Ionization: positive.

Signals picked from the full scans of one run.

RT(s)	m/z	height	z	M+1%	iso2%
705	102.038	5.1e0	-	-	-
705	353.275	3.6e1	-	-	-
705	186.974	3.3e1	-	-	-
705	128.955	2.1e1	-	-	-
705	178.992	6.1e0	-	-	-
705	147.974	5.1e0	-	-	-
706	171.995	5.1e0	-	-	-
706	114.977	7.5e0	-	-	-
707	496.349	2.1e1	-	-	-
707	337.283	3.1e1	-	-	-
707	241.889	1.8e1	-	-	-
707	313.911	6.1e0	-	-	-
708	113.021	1.5e1	-	-	-
708	201.012	1.5e1	-	-	-
708	261.214	8.6e0	-	-	-
708	101.013	6.1e0	-	-	-
708	522.299	1.6e1	-	-	-
708	182.192	6.1e0	-	-	-
709	165.992	1.0e1	-	-	-
709	142.997	6.8e0	-	-	-
709	114.023	4.7e0	-	-	-
710	163.998	7.1e0	-	-	-
710	280.235	6.4e0	-	-	-
710	159.969	8.1e0	-	-	-
711	140.956	1.4e1	-	-	-
711	111.984	1.0e1	-	-	-
711	156.994	1.0e1	-	-	-
711	102.132	5.1e0	-	-	-
711	338.272	5.1e0	-	-	-
712	335.269	3.2e1	-	-	-
712	115.969	2.6e1	-	-	-
712	158.017	8.1e0	-	-	-
713	128.959	2.2e1	1	14	-
713	101.076	1.7e1	-	-	-
714	158.969	3.3e1	-	-	-
714	512.425	1.2e1	-	-	-
714	393.353	8.4e0	-	-	-
714	130.009	6.1e0	-	-	-
714	101.012	5.1e0	-	-	-
714	279.239	2.8e1	-	-	-
714	542.441	1.2e1	-	-	-
714	511.414	5.1e0	-	-	-
715	130.969	2.1e1	-	-	-
715	100.012	1.2e1	-	-	-
715	415.306	1.1e1	-	-	-
715	169.990	6.1e0	-	-	-
715	441.371	1.7e1	-	-	-
715	165.995	1.4e1	-	-	-
715	100.963	5.1e0	-	-	-
716	291.260	2.3e1	-	-	-
716	155.005	2.2e1	-	-	-
716	446.340	1.2e1	-	-	-
716	371.282	1.2e1	-	-	-
716	126.971	8.1e0	-	-	-
716	313.910	8.1e0	-	-	-
716	438.383	6.1e0	-	-	-
717	396.339	4.1e1	-	-	-
717	110.022	3.3e1	-	-	-
717	141.000	1.8e1	-	-	-
717	367.331	1.5e1	-	-	-
717	110.523	7.1e0	-	-	-
717	425.360	7.1e0	-	-	-
717	185.990	7.1e0	-	-	-
717	423.341	2.6e1	-	-	-
717	313.250	2.4e1	-	-	-
717	433.243	1.5e1	-	-	-
717	124.955	6.1e0	-	-	-
718	424.368	3.2e1	-	-	-
718	454.379	3.0e1	-	-	-
718	142.994	1.2e1	-	-	-
718	124.966	7.1e0	-	-	-
719	380.345	3.7e1	-	-	-
719	128.955	2.2e1	-	-	-
719	381.340	1.7e1	-	-	-
719	159.970	1.0e1	-	-	-
719	507.283	7.0e0	-	-	-
719	178.989	5.1e0	-	-	-
719	336.298	3.2e1	-	-	-
719	115.971	2.7e1	-	-	-
719	154.998	1.9e1	-	-	-
719	154.973	1.5e1	-	-	-
719	372.286	6.1e0	-	-	-
720	416.307	1.0e1	-	-	-
720	146.981	7.1e0	-	-	-
720	291.258	2.2e1	-	-	-
720	165.992	1.7e1	-	-	-
720	140.959	1.1e1	-	-	-
721	410.353	3.1e1	-	-	-
721	485.399	1.2e1	-	-	-
721	128.962	1.3e1	-	-	-
721	149.957	8.1e0	-	-	-
722	140.997	1.9e1	-	-	-
722	459.334	1.0e1	-	-	-
722	269.220	7.1e0	-	-	-
722	153.128	6.1e0	-	-	-
722	394.350	1.3e1	-	-	-
724	130.009	7.1e0	-	-	-
724	415.312	2.4e1	-	-	-
724	277.186	2.2e1	-	-	-
724	111.983	1.3e1	-	-	-
